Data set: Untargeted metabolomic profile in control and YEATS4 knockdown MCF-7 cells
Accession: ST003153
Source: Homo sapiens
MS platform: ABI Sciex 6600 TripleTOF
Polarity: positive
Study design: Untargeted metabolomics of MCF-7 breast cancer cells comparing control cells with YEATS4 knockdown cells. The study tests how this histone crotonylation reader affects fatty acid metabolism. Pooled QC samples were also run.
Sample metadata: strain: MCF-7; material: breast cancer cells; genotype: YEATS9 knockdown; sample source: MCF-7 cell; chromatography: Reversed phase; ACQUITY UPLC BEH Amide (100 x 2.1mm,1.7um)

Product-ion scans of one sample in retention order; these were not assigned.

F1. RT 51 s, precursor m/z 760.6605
peak_mz,height
184.079,100
185.083,6

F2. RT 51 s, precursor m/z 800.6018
peak_mz,height
760.617,100
184.079,29

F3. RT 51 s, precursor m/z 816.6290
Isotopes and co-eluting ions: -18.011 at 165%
peak_mz,height
816.623,100
800.661,70
184.079,63
675.580,22
757.535,22
116.873,7
125.000,7
159.075,7
185.078,7
186.089,7
300.365,7
313.074,7
372.190,7
378.157,7
450.439,7
467.079,7
479.125,7
502.828,7
528.316,7
617.441,7
618.461,7
657.169,7

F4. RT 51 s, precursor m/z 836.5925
peak_mz,height
184.079,100
185.087,8
262.055,6
86.099,5
816.603,4

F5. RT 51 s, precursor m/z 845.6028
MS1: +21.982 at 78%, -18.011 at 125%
peak_mz,height
836.652,100
184.079,23
845.610,23
482.565,4
704.581,4
772.547,4
790.569,4
835.644,4
185.074,2
222.144,2
262.046,2
321.283,2
385.307,2
490.208,2
492.510,2
504.979,2
539.996,2
544.614,2
559.373,2
592.390,2
628.762,2
655.757,2

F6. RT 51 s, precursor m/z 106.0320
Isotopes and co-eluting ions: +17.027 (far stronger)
peak_mz,height
57.071,100
78.035,100
41.041,50
52.020,50
77.030,50
91.045,50
40.025,43
42.962,43
44.971,43
47.014,43
51.029,43
51.898,43
53.006,43
56.006,43
58.942,43
63.020,43
63.899,43
65.038,43
65.910,43
66.090,43
67.022,43
75.108,43

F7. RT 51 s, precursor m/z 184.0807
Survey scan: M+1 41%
peak_mz,height
86.099,100
98.987,58
125.000,58
60.083,29
71.076,29
106.067,29
155.078,29
45.034,14
50.911,14
66.898,14
78.031,14
82.050,14
83.049,14
94.877,14
96.056,14
104.106,14
115.057,14
129.074,14
143.980,14
148.051,14
174.003,14
179.033,14

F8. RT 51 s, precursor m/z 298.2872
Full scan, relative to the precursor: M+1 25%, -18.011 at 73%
peak_mz,height
95.090,100
280.272,71
69.073,64
81.073,51
55.055,39
67.056,39
79.056,39
83.088,39
93.074,39
250.265,39
262.262,39
56.054,26
60.048,26
82.069,26
109.102,26
121.103,26
136.069,26
181.088,26
57.013,13
58.060,13
59.049,13
70.067,13

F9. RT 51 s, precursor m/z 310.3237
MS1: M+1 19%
peak_mz,height
152.076,100
280.275,100
298.361,100
43.017,50
57.078,50
81.105,50
83.085,50
91.053,50
101.066,50
104.076,50
166.036,50
180.068,50
193.164,50
194.116,50
198.084,50
240.099,50
244.076,50
250.031,50
252.917,50
262.255,50
292.224,50
182.958,43

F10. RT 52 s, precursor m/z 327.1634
peak_mz,height
98.986,100
293.179,37
122.078,18
124.087,18
80.976,12
123.086,12
327.159,12
41.040,6
46.940,6
61.888,6
87.048,6
95.092,6
104.930,6
117.039,6
120.089,6
134.963,6
144.061,6
151.065,6
152.072,6
153.074,6
188.076,6
197.135,6

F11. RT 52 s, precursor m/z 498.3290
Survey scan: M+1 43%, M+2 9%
peak_mz,height
376.273,100
123.062,4
302.201,3
358.262,2
396.169,2

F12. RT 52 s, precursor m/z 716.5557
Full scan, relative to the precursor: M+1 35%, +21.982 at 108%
peak_mz,height
575.535,100
184.075,25
716.565,17
376.273,8
280.277,2
311.276,2

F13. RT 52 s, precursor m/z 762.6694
peak_mz,height
184.079,100
621.509,35
185.083,29
575.529,25
186.085,14
716.588,4
86.100,2
730.571,2

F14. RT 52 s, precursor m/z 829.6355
peak_mz,height
762.634,100
184.075,31
621.520,26
185.085,7
186.083,7
596.865,5
760.261,5
770.533,5
811.550,5
51.918,2
86.100,2
121.924,2
272.703,2
307.716,2
368.177,2
403.751,2
427.483,2
455.275,2
463.856,2
478.307,2
518.433,2
568.564,2

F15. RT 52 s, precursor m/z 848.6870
peak_mz,height
184.083,100
829.618,47
830.622,13
72.908,6
84.109,6
108.067,6
124.981,6
151.162,6
185.085,6
216.240,6
232.863,6
235.034,6
254.789,6
267.994,6
336.356,6
356.373,6
357.778,6
427.690,6
429.418,6
454.232,6
479.319,6
494.189,6

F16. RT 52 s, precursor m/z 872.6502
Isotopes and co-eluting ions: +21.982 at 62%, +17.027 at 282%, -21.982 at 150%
peak_mz,height
184.079,100
872.653,100
865.675,99
86.096,25
119.124,25
147.163,25
181.037,25
207.018,25
220.873,25
240.068,25
251.257,25
286.894,25
287.966,25
356.209,25
359.985,25
463.716,25
533.721,25
539.304,25
615.613,25
620.175,25
621.285,25
649.099,25

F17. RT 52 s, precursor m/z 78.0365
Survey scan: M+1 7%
peak_mz,height
51.027,100
52.024,100
47.929,50
50.013,50
61.073,50
63.659,50
74.416,50
78.037,50
42.048,43
43.019,43
44.060,43
49.024,43
53.039,43
55.920,43
57.945,43
58.951,43
60.616,43
61.256,43
61.727,43
62.151,43
63.106,43
64.437,43

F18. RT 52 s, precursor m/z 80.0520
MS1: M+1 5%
peak_mz,height
80.050,100
53.040,33
51.024,11
78.036,4
41.004,3
42.918,3
44.960,3
46.961,3
48.035,3
50.060,3
52.018,3
55.035,3
55.922,3
58.938,3
60.942,3
63.949,3
67.879,3
71.928,3
72.942,3
77.026,3
77.923,3

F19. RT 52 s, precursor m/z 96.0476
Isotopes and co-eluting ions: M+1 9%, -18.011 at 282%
peak_mz,height
78.037,100
96.049,100
79.046,67
80.047,67
41.041,33
68.053,33
81.107,33
42.033,29
43.014,29
44.934,29
48.935,29
50.014,29
53.003,29
53.933,29
54.042,29
59.005,29
61.965,29
64.925,29
67.041,29
69.958,29
71.890,29
73.050,29

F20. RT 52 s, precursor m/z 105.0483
peak_mz,height
51.028,100
54.912,50
59.068,50
78.036,50
82.004,50
86.107,50
90.911,50
42.009,43
42.960,43
45.036,43
45.969,43
46.987,43
49.917,43
62.925,43
64.023,43
66.917,43
68.067,43
68.928,43
74.914,43
79.023,43
80.963,43
82.919,43

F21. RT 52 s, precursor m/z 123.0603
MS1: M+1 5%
peak_mz,height
80.052,100
78.036,49
123.059,21
53.040,18
96.046,3

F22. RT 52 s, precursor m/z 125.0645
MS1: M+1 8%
peak_mz,height
80.051,100
78.037,39
123.059,20
53.039,10
82.058,4
81.055,3
96.049,3
125.061,2

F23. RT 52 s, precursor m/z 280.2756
peak_mz,height
150.029,100
149.029,66
202.055,25
57.071,19
80.052,14
81.053,14
201.049,14
79.037,10
82.059,10
43.019,5
45.960,5
51.079,5
58.080,5
59.048,5
60.046,5
65.038,5
69.075,5
78.038,5
83.061,5
88.025,5
91.056,5
95.027,5

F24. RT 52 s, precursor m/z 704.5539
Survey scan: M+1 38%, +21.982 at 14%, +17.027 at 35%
peak_mz,height
184.083,100
704.547,61

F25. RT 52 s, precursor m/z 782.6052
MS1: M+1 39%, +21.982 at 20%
peak_mz,height
782.602,100
184.079,56
704.555,1

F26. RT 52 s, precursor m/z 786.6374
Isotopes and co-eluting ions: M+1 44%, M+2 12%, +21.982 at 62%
peak_mz,height
786.633,100
184.079,53
782.602,11

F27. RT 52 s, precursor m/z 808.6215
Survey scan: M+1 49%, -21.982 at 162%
peak_mz,height
808.622,100
184.079,52
786.633,25
185.081,1

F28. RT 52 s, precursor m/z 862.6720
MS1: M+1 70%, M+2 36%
peak_mz,height
808.622,100
862.663,57
184.079,34

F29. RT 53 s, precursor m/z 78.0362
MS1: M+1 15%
peak_mz,height
52.020,100
43.421,33
45.143,33
45.372,33
51.028,33
51.360,33
54.199,33
65.989,33
68.480,33
78.036,33
43.970,29
45.035,29
46.918,29
47.967,29
48.963,29
49.993,29
53.031,29
55.947,29
57.572,29
58.213,29
58.329,29
58.774,29

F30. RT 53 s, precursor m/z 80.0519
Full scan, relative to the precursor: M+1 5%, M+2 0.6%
peak_mz,height
80.052,100
53.039,39
78.036,13
51.023,10
59.084,3
41.984,3
46.939,3
48.074,3
50.016,3
52.060,3
57.963,3
67.013,3
70.029,3
73.005,3
73.906,3
75.064,3

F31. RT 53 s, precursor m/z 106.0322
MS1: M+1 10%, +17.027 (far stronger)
peak_mz,height
41.038,100
53.040,100
78.037,100
74.054,50
77.016,50
79.037,50
80.052,50
40.926,43
42.020,43
42.935,43
44.972,43
46.047,43
50.036,43
57.072,43
72.903,43
74.973,43
76.038,43
82.871,43
84.106,43
86.954,43
91.054,43
100.854,43

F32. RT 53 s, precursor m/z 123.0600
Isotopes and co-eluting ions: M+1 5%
peak_mz,height
80.054,100
78.036,71
123.059,29
53.040,25
96.046,4
106.032,3

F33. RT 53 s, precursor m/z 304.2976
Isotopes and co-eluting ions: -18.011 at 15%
peak_mz,height
80.052,100
78.036,44
123.059,24
53.040,16
96.048,3
50.016,2

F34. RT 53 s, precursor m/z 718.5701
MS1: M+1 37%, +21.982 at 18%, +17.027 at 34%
peak_mz,height
184.079,100
718.571,60
577.532,5
86.099,2

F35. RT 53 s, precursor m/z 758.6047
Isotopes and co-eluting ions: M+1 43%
peak_mz,height
758.602,100
184.079,78
756.579,2

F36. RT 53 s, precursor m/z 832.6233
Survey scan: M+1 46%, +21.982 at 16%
peak_mz,height
832.627,100
184.081,43
780.595,33
721.501,1

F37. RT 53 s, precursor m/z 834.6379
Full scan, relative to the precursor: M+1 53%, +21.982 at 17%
peak_mz,height
834.636,100
184.079,49
832.619,26
185.083,2
86.100,1

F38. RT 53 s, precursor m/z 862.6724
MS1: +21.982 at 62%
peak_mz,height
862.675,100
834.624,61
184.079,41
185.081,2
859.978,1

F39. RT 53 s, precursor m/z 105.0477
peak_mz,height
77.043,100
44.049,50
47.042,50
56.030,50
65.007,50
40.966,43
41.916,43
42.936,43
45.014,43
48.952,43
50.916,43
51.025,43
56.949,43
57.963,43
59.030,43
60.048,43
62.071,43
69.881,43
70.070,43
70.920,43
73.942,43
74.933,43

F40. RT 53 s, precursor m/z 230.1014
peak_mz,height
169.083,100
79.042,67
123.059,67
157.084,67
185.074,67
213.067,67
43.003,33
68.958,33
71.087,33
78.031,33
80.047,33
106.041,33
108.051,33
139.057,33
140.055,33
171.064,33
186.083,33
212.204,33
156.069,29
158.082,29
159.094,29
159.838,29

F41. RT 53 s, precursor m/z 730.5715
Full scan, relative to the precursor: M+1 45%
peak_mz,height
730.568,100
184.081,85

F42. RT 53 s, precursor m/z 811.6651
peak_mz,height
785.634,100
184.081,93
185.080,28
262.060,7
663.482,5
809.154,4
86.103,3
98.986,3
125.005,3
186.089,3
206.208,3
263.057,3
670.516,3
752.546,3
754.583,3

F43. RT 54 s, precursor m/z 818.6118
peak_mz,height
818.604,100
184.079,71
811.647,29
677.583,23
185.086,5
594.191,5
759.467,5
763.570,5
794.537,5
185.227,3
186.083,3
262.214,3
278.956,3
284.770,3
289.748,3
311.266,3
349.275,3
376.445,3
377.127,3
416.221,3
429.945,3
441.950,3

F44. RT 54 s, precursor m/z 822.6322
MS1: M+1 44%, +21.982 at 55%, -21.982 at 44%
peak_mz,height
184.079,100
818.604,15
677.565,12
681.621,12
804.587,12
262.053,8
732.586,8
151.136,4
164.863,4
175.966,4
178.873,4
185.078,4
186.079,4
222.096,4
234.266,4
250.743,4
256.299,4
270.307,4
275.850,4
284.988,4
366.160,4
372.350,4

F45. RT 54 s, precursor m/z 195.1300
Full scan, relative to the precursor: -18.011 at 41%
peak_mz,height
45.036,100
89.066,22
163.047,11
177.111,11
44.036,5
65.029,5
71.031,5
79.057,5
80.037,5
81.029,5
84.046,5
85.041,5
95.066,5
104.038,5
106.090,5
107.039,5
122.040,5
123.059,5
124.039,5
126.065,5
128.002,5
133.153,5

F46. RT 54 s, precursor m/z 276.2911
peak_mz,height
274.286,100
276.289,42
256.272,17
106.087,16
88.080,13
258.285,9
57.070,5
70.073,5
71.071,3
89.080,3
102.092,3
43.057,2
72.091,2
90.083,2
104.094,2
107.097,2
108.093,2
117.076,2
151.078,2
184.213,2
230.261,2
234.193,2

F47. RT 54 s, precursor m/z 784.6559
peak_mz,height
184.079,100
185.084,3

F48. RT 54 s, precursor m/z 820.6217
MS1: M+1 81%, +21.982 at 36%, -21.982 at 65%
peak_mz,height
784.618,100
184.081,40
820.616,36
679.597,7
761.494,2

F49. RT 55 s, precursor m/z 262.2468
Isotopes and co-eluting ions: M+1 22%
peak_mz,height
200.206,100
88.078,50
262.251,50
223.101,38
67.059,25
70.069,25
91.054,25
102.094,25
136.072,25
227.081,25
229.800,25
229.998,25
234.085,25
43.056,13
63.936,13
71.089,13
73.029,13
79.041,13
117.060,13
119.918,13
123.059,13
129.056,13

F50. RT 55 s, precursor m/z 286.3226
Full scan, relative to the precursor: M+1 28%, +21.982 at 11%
peak_mz,height
274.284,100
230.256,47
286.323,23
88.078,14
256.279,11
212.239,7
106.090,6
57.072,5
81.070,5
62.062,4
70.069,4
95.088,4
268.270,4
44.051,3
71.089,3
102.093,3

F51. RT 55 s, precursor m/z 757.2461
peak_mz,height
184.079,100
185.082,12

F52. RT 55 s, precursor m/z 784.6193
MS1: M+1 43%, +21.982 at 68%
peak_mz,height
784.617,100
184.079,55
185.085,2

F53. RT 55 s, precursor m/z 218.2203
peak_mz,height
70.067,100
88.078,94
218.218,62
57.071,36
144.083,36
106.089,35
43.054,32
102.094,26
145.079,26
200.210,23
71.089,17
44.050,14
41.040,8
147.061,8
42.034,6
174.192,6
118.066,4
157.080,4
45.034,3
55.053,3
62.061,3
91.056,3

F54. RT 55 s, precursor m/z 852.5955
peak_mz,height
184.079,100
835.579,28
754.564,25
820.495,14
109.048,7
155.075,7
218.226,7
288.064,7
462.546,7
556.289,7
579.497,7
666.250,7
732.575,7
752.584,7
777.516,7
822.590,7
834.629,7
419.251,3
421.271,3
423.275,3
426.340,3
427.150,3

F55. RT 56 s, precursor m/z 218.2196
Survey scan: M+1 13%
peak_mz,height
218.222,100
70.068,57
88.078,45
71.091,33
106.086,33
43.054,25
102.092,25
145.082,25
174.192,25
41.042,16
44.051,16
57.070,16
73.901,8
120.049,8
131.071,8
144.090,8
146.062,8
147.057,8
200.214,8
213.977,8
41.919,7
42.036,7

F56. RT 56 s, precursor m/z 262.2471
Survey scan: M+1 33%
peak_mz,height
200.204,100
88.077,65
70.071,21
102.092,21
57.070,14
71.089,14
72.081,14
133.054,14
144.083,14
176.143,14
41.039,7
91.054,7
97.089,7
106.089,7
117.077,7
123.061,7
132.090,7
142.163,7
143.063,7
157.108,7
160.970,7
172.169,7

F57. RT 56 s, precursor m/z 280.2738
peak_mz,height
149.026,100
150.033,74
202.059,22
57.071,20
201.052,13
58.074,8
81.074,7
280.270,7
43.018,5
56.049,5
101.059,5
121.029,5
262.253,5
41.041,3
42.043,3
67.066,3
78.040,3
82.069,3
87.049,3
122.031,3
132.071,3
220.076,3

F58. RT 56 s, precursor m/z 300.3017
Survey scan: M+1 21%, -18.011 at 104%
peak_mz,height
282.290,100
56.050,59
252.279,55
264.278,50
67.055,44
95.088,43
69.070,36
83.087,34
81.070,29
71.088,26
79.056,26
93.074,20
55.057,18
97.103,16
96.082,16
57.072,16
107.090,13
82.067,13
58.030,13
121.103,11
135.123,10
85.104,9

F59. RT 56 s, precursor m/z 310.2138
peak_mz,height
310.214,100
282.290,38
57.071,32
101.063,26
180.071,26
236.145,26
252.283,26
69.070,19
152.076,19
163.042,19
292.205,19
43.018,13
55.055,13
70.031,13
81.072,13
88.040,13
97.106,13
123.086,13
138.061,13
141.071,13
159.052,13
167.122,13

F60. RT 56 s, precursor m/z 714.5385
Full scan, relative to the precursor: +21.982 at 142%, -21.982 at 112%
peak_mz,height
573.515,100
184.079,22
237.227,5
278.260,5
310.211,5
478.191,5
562.932,5
157.124,2
175.914,2
185.179,2
189.916,2
193.967,2
199.100,2
205.905,2
208.831,2
216.966,2
228.915,2
231.157,2
242.266,2
260.007,2
272.889,2
277.976,2

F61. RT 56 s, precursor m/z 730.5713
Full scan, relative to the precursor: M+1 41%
peak_mz,height
730.572,100
184.079,93

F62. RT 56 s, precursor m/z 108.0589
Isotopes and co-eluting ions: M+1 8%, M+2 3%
peak_mz,height
81.046,100
54.036,15
93.058,4
108.058,2
68.038,2

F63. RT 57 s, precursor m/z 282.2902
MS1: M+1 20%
peak_mz,height
69.074,100
67.056,92
83.087,84
252.281,64
264.278,64
56.050,63
55.055,60
79.056,57
81.072,56
57.073,39
43.056,29
54.034,29
71.087,29
82.068,29
95.086,29
107.086,29
109.107,29
121.103,29
58.031,20
59.051,20
70.069,20
84.086,20
